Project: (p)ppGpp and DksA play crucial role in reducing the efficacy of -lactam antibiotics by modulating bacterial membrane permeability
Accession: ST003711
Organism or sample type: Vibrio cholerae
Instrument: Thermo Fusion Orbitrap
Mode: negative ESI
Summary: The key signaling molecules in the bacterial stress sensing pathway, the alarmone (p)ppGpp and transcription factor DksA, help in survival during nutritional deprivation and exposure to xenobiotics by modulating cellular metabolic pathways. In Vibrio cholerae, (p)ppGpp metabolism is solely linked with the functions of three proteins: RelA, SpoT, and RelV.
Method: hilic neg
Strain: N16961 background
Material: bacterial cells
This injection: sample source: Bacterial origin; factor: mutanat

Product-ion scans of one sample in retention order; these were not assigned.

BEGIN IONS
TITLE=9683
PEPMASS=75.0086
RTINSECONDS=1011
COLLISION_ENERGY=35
75.008 100
50.847 37
66.415 31
54.954 28
END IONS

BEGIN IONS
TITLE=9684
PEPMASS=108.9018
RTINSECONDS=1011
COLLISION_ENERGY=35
72.008 100
59.994 98
63.351 94
89.496 91
93.863 90
50.866 87
END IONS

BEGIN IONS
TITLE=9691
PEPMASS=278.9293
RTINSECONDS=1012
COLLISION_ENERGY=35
59.013 100
141.016 31
149.991 28
88.936 27
204.160 23
68.989 22
66.912 21
256.013 21
103.077 21
END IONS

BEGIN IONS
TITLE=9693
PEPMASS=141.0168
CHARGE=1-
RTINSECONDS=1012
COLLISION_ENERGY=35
59.014 100
END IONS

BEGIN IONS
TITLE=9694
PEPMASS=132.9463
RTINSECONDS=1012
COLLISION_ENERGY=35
59.013 100
97.122 16
101.728 15
129.265 15
60.141 15
81.938 14
102.576 13
END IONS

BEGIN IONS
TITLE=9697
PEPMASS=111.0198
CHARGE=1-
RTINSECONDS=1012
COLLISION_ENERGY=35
111.020 100
84.251 69
69.196 64
53.617 64
94.142 63
57.626 62
71.439 56
END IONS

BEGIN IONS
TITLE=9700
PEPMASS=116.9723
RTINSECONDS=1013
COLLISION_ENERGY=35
59.013 100
73.029 73
75.008 46
77.073 38
102.882 35
89.871 34
END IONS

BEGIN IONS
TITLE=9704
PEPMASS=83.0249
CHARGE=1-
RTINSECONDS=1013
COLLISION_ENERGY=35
63.425 100
53.307 95
76.317 86
END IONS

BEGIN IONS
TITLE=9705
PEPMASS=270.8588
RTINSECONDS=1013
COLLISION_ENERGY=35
157.040 100
59.013 91
156.096 82
170.898 79
149.003 75
94.930 72
END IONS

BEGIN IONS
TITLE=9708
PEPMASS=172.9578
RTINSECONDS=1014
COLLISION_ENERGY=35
154.947 100
150.002 70
149.983 55
149.990 53
86.894 45
53.994 42
END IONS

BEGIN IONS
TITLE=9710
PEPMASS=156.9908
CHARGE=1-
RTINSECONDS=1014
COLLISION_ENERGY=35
59.014 100
END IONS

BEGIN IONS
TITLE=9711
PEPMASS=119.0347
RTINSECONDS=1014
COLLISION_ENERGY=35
59.014 100
END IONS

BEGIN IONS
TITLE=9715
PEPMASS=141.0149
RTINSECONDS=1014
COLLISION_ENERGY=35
59.014 100
END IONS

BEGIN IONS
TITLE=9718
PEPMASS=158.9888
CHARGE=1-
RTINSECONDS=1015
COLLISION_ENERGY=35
59.013 100
61.018 3
60.017 3
END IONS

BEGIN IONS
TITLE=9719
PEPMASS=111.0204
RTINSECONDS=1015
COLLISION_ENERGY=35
111.020 100
51.513 34
85.067 33
53.290 32
74.543 32
74.156 31
73.853 29
END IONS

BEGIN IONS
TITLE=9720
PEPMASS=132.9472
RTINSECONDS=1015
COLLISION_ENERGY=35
59.013 100
53.113 19
66.281 18
80.902 17
67.472 16
55.481 16
51.459 16
84.525 16
52.658 15
END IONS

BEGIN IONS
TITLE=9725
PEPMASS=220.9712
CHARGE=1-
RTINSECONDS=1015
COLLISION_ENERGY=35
59.013 100
149.990 41
166.983 37
152.872 36
END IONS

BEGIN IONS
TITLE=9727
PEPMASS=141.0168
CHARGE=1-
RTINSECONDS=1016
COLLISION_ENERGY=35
59.013 100
END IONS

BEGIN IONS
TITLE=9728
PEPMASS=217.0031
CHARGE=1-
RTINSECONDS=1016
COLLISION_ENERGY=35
59.013 100
174.992 33
217.003 7
153.841 5
161.986 5
END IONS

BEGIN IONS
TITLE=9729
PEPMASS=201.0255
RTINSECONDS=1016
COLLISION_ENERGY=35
59.013 100
54.065 6
50.979 6
61.947 6
END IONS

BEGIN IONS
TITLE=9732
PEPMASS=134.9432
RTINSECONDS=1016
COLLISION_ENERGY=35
59.013 100
50.999 55
104.940 54
END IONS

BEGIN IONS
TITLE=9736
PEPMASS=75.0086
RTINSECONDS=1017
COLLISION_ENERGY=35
75.008 100
61.922 40
67.152 36
67.154 36
55.772 34
50.925 33
52.912 33
END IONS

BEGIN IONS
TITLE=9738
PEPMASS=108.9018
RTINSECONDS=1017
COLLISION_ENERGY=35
75.420 100
64.041 89
62.299 85
63.395 80
54.603 78
51.448 74
65.793 73
END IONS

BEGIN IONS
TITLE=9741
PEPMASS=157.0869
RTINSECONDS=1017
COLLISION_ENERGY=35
59.014 100
END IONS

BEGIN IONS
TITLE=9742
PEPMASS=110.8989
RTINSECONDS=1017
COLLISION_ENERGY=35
73.182 100
61.171 91
END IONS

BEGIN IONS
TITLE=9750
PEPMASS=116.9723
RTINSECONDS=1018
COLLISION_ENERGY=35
59.013 100
73.029 50
75.008 36
110.908 33
END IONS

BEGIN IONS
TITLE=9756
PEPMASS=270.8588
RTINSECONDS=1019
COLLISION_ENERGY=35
148.083 100
223.925 98
143.847 93
269.295 87
193.104 83
130.936 82
142.932 78
64.035 77
END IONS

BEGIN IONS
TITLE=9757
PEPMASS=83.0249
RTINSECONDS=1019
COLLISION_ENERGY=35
83.025 100
54.674 69
55.755 68
65.213 64
58.183 62
55.743 61
69.821 60
58.704 53
END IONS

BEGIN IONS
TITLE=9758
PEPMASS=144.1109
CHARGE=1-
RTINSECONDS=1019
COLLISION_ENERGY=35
61.988 100
121.838 87
55.485 78
55.778 73
83.600 71
136.493 67
52.398 67
63.679 65
68.241 65
79.696 62
END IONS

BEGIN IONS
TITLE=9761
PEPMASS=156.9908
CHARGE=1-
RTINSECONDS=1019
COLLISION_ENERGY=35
59.014 100
END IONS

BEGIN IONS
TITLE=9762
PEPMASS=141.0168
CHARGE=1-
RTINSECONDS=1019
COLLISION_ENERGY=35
59.014 100
END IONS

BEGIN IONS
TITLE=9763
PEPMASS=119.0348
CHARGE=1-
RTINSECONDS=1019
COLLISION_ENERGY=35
59.014 100
END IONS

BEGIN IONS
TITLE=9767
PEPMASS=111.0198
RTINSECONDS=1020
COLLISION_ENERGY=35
111.019 100
97.771 57
86.518 54
54.509 54
71.257 53
88.722 52
73.488 47
END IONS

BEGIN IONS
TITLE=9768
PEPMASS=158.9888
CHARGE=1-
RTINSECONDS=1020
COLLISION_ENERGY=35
59.013 100
61.017 4
END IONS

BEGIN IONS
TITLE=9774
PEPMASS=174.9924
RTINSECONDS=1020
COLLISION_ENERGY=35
59.014 100
102.296 17
137.855 17
51.433 16
86.302 15
112.542 14
END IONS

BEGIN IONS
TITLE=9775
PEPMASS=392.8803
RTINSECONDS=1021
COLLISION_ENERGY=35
59.013 100
58.008 26
342.074 26
175.058 23
52.024 21
END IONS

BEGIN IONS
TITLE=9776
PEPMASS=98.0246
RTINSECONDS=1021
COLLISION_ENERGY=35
60.993 100
69.482 84
95.683 80
64.270 74
57.988 62
END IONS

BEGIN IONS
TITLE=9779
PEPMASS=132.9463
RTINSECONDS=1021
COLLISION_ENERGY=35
59.013 100
123.872 14
85.111 13
89.090 12
END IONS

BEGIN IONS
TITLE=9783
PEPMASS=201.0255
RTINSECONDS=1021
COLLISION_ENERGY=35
59.014 100
69.023 7
192.004 7
55.950 7
196.962 7
60.047 7
181.028 7
189.780 7
94.869 6
84.925 6
END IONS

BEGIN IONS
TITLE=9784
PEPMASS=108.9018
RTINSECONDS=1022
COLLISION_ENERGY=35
53.375 100
75.763 91
END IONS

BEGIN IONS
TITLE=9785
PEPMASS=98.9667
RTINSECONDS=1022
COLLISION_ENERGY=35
60.993 100
93.740 27
64.437 27
59.013 26
68.963 23
62.769 22
52.158 22
END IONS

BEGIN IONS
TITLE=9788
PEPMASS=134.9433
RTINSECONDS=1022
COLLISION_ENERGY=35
59.013 100
110.087 54
55.990 53
99.894 50
107.049 49
117.884 49
64.031 48
END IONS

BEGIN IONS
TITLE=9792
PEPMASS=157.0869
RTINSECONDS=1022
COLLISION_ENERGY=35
59.014 100
END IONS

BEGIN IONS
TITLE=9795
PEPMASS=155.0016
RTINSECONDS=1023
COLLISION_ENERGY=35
59.014 100
END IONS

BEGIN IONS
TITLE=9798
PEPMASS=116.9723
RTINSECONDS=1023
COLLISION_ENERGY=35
59.013 100
73.029 60
64.891 30
112.021 29
71.989 28
END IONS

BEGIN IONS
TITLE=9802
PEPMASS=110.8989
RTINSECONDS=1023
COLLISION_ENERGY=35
67.667 100
58.032 92
58.315 87
100.833 86
51.495 84
65.986 78
79.125 78
53.486 78
81.496 75
55.161 74
END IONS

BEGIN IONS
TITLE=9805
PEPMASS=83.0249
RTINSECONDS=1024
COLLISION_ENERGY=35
65.014 100
57.906 96
51.124 91
80.867 90
55.782 88
65.066 79
75.300 78
END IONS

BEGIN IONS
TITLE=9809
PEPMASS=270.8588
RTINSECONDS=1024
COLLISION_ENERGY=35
150.012 100
149.994 83
149.981 82
149.975 74
150.006 72
70.980 66
77.060 63
50.907 59
160.968 58
END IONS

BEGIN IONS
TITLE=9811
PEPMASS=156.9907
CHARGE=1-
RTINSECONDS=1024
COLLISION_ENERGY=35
59.014 100
END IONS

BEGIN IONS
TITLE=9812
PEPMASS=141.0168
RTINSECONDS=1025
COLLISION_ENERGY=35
59.014 100
END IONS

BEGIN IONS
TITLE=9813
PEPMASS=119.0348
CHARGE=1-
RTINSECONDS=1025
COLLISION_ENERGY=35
59.014 100
END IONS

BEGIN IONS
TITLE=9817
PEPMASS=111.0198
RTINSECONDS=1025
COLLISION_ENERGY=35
111.020 100
68.014 77
75.981 68
53.269 67
59.724 61
69.823 61
95.681 59
99.385 59
95.604 57
END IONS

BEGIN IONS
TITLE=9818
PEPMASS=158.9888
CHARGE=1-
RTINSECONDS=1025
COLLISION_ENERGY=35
59.014 100
61.018 7
60.017 4
END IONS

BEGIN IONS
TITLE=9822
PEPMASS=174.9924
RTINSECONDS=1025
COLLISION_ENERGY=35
59.013 100
89.000 20
162.826 20
77.983 19
170.985 19
END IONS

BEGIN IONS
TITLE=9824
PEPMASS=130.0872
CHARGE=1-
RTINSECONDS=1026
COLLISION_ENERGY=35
77.749 100
118.011 100
120.832 90
120.792 87
54.106 87
101.515 85
60.187 82
95.472 82
55.072 80
53.554 78
END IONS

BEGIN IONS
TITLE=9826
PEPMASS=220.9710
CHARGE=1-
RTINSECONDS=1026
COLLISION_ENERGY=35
59.013 100
51.961 51
81.073 47
150.002 45
206.186 43
147.984 40
END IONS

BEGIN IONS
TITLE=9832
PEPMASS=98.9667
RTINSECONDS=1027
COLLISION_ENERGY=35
60.993 100
59.013 50
54.706 22
62.434 22
74.332 20
END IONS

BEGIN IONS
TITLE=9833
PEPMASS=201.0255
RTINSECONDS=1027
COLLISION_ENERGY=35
59.013 100
191.846 7
130.845 6
119.038 6
177.144 6
136.064 6
END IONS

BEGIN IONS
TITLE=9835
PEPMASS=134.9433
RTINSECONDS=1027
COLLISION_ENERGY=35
59.013 100
118.139 35
123.930 33
54.934 33
94.037 33
124.995 32
END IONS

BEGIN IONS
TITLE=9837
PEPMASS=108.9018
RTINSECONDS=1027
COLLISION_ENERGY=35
60.323 100
62.574 97
52.881 91
72.789 89
59.574 78
END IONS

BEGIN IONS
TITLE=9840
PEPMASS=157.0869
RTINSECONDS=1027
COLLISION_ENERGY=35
59.014 100
END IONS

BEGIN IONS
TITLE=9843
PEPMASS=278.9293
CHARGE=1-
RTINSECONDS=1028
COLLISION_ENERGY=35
59.013 100
149.991 33
263.893 31
58.942 27
55.898 26
137.098 26
153.136 25
68.899 25
END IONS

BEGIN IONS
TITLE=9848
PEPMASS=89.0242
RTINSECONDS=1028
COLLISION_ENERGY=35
89.024 100
86.593 61
74.554 55
60.559 53
53.811 52
54.550 52
53.452 52
70.656 49
53.116 48
END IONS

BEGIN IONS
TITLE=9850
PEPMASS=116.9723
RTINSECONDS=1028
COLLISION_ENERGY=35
59.013 100
73.029 58
71.019 39
101.100 34
68.972 34
END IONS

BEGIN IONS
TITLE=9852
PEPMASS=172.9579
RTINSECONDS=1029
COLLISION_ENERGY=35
154.947 100
53.469 51
102.643 50
103.524 49
62.518 47
107.312 46
59.678 44
55.687 43
60.659 41
END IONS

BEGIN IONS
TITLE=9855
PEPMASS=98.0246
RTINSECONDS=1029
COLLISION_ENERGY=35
60.993 100
69.449 86
67.885 74
67.134 73
53.392 73
60.076 70
79.765 69
END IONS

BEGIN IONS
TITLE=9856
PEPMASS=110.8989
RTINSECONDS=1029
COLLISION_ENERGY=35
71.353 100
88.986 99
72.098 98
70.731 94
END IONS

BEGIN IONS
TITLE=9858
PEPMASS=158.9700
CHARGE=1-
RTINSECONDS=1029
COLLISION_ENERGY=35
59.014 100
60.017 5
61.018 4
END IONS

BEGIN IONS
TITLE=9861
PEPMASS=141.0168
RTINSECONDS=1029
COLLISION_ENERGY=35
59.014 100
END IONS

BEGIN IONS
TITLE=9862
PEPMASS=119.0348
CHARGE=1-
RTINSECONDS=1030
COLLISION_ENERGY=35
59.014 100
END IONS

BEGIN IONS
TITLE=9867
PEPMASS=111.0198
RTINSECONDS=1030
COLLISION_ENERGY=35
59.298 100
111.019 86
55.706 84
79.682 81
78.609 80
56.723 79
91.923 77
64.323 76
84.067 74
53.454 74
END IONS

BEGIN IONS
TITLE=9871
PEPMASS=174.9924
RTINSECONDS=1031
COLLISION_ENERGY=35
59.014 100
115.101 19
146.081 18
89.954 16
END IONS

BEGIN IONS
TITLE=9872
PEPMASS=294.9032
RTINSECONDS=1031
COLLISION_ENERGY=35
59.014 100
201.010 14
275.169 13
165.163 13
95.950 13
187.214 10
END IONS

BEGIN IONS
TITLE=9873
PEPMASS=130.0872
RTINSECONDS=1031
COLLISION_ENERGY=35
130.087 100
50.801 74
112.345 72
54.756 63
66.920 63
END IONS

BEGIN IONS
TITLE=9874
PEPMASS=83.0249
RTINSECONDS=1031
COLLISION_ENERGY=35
83.024 100
77.606 71
62.510 70
56.460 69
51.909 69
62.874 68
63.381 67
60.199 53
END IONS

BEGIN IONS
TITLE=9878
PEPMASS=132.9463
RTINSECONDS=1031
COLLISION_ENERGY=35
59.013 100
104.982 17
54.065 16
50.897 16
108.059 14
57.911 13
END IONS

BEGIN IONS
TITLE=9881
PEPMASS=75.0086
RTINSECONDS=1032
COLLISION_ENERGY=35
75.008 100
57.323 37
64.787 36
69.809 34
50.456 34
73.089 33
54.366 30
END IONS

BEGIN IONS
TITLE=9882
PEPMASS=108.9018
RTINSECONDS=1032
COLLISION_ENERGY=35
69.365 100
103.562 79
61.374 74
63.904 73
93.381 65
51.348 64
55.117 64
68.445 64
END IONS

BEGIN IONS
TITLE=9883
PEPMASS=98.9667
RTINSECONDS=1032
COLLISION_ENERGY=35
60.993 100
59.013 40
58.897 28
89.940 27
END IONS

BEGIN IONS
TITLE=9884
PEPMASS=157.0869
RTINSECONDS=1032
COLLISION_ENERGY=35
59.014 100
END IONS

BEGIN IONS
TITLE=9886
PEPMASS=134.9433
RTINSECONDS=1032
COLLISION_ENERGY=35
59.013 100
133.110 48
108.027 46
79.875 42
END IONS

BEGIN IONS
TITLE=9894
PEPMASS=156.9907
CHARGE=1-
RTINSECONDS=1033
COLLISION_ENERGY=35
59.014 100
END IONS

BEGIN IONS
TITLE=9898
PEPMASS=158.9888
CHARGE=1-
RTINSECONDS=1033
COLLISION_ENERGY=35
59.013 100
61.018 6
END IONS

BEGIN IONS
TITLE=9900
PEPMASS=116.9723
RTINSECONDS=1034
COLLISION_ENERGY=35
59.013 100
73.029 80
99.925 49
115.119 45
104.001 41
END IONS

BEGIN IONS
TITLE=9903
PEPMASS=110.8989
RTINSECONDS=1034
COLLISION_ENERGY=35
61.676 100
58.852 98
98.329 90
76.357 86
END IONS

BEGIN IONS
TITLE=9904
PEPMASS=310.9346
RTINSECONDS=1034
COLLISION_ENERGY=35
59.013 100
183.010 51
246.832 40
204.089 39
60.928 39
END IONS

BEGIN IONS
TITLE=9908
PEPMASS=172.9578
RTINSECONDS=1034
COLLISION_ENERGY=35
154.947 100
98.161 43
116.891 40
103.946 39
114.759 38
76.359 38
130.343 35
END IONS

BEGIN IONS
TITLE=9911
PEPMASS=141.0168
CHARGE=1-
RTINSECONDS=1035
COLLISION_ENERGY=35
59.014 100
END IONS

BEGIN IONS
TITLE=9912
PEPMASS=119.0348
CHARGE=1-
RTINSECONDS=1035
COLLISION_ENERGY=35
59.014 100
END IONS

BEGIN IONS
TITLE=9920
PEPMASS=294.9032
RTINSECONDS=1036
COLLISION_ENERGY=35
59.014 100
217.202 14
169.961 14
237.203 14
289.159 13
60.934 12
50.936 11
153.994 10
END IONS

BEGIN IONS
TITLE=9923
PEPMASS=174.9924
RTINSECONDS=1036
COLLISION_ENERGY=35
59.014 100
62.976 15
149.123 15
74.096 15
114.153 14
118.988 12
END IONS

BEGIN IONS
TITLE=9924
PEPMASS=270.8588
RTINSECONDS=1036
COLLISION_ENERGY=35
59.013 100
151.818 87
99.018 78
129.109 75
127.876 66
129.165 64
END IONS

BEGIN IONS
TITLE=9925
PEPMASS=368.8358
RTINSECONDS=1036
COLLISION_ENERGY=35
59.013 100
74.101 93
364.303 93
354.202 82
81.921 76
56.919 73
END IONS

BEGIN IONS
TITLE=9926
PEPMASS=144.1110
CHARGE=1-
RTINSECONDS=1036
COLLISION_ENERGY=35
65.994 100
115.536 93
76.261 89
60.358 85
115.720 84
61.988 84
96.673 84
88.761 82
84.247 81
74.634 79
END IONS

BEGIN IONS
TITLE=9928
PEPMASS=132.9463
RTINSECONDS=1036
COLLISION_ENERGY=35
59.014 100
79.362 22
106.473 22
115.003 21
77.497 20
60.330 20
57.987 19
56.424 19
60.729 18
129.310 17
END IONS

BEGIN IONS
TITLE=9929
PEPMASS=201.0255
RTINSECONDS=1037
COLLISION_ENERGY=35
59.013 100
151.144 8
72.103 8
53.077 7
84.873 7
101.867 7
109.073 7
END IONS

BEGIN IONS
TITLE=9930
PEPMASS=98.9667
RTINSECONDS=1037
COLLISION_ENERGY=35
60.993 100
59.013 33
52.032 29
55.958 26
END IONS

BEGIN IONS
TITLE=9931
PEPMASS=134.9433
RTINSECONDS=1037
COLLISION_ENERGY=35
59.013 100
107.036 81
81.069 41
69.090 38
END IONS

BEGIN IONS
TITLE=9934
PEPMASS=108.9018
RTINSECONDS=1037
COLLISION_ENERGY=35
91.324 100
60.629 97
85.783 95
85.210 89
END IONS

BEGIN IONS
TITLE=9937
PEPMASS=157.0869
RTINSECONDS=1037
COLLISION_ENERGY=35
59.014 100
END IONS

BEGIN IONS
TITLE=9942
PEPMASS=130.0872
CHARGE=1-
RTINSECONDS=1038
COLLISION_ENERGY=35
130.087 100
109.135 79
51.272 77
51.378 70
59.239 69
56.584 68
115.681 66
54.400 66
53.676 66
121.169 65
END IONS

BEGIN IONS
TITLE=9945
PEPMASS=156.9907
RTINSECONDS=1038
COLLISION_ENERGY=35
59.014 100
END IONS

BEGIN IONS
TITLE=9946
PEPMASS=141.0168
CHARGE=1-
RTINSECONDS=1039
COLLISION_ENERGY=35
59.014 100
END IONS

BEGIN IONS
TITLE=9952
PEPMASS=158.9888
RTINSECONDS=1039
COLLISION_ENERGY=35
59.014 100
61.018 5
60.017 3
END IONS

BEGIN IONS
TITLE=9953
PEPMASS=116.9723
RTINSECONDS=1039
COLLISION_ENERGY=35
59.013 100
75.008 34
71.568 34
50.470 34
51.341 32
56.088 32
59.159 31
114.451 31
51.202 31
END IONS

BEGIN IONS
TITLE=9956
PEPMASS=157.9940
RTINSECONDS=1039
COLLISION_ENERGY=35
59.014 100
60.017 30
END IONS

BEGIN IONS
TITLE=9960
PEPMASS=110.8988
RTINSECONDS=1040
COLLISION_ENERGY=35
91.201 100
53.785 70
58.417 65
54.456 59
END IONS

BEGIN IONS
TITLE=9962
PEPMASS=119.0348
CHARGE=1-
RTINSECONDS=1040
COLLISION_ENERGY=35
59.014 100
END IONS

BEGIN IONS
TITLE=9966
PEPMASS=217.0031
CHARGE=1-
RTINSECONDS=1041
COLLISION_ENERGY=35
59.014 100
174.992 30
217.002 6
61.964 4
103.004 4
END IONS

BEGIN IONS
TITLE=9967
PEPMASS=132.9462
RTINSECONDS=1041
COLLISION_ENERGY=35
59.013 100
119.495 18
86.592 18
126.017 17
68.070 17
117.164 17
51.158 17
END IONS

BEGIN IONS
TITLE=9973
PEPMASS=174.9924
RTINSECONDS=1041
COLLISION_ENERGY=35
59.013 100
147.692 25
108.030 21
127.719 21
59.714 18
169.755 18
63.405 18
97.878 17
END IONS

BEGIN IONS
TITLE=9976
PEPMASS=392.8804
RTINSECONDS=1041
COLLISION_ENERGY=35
59.013 100
156.990 43
150.012 32
149.968 30
149.974 30
367.756 29
149.981 28
66.042 28
149.999 28
59.015 26
END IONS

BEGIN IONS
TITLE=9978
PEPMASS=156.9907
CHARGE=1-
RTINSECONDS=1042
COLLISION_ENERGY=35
59.014 100
END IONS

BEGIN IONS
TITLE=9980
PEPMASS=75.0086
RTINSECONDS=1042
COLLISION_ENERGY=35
75.008 100
50.459 75
END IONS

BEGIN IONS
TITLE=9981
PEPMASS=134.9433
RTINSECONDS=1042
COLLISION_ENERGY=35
59.013 100
86.069 48
66.903 42
73.048 39
END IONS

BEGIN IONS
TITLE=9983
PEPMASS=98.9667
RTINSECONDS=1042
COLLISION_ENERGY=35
60.993 100
93.534 29
54.863 28
63.450 27
61.001 27
80.831 26
66.267 25
66.378 25
72.767 24
59.530 24
END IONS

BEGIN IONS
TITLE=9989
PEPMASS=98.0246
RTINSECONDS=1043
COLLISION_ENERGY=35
64.313 100
63.217 90
87.672 86
87.222 86
79.665 78
94.125 75
56.638 73
69.528 71
END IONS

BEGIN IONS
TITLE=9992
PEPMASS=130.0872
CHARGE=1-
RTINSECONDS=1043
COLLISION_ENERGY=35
58.591 100
62.031 99
68.189 90
74.498 89
98.290 85
END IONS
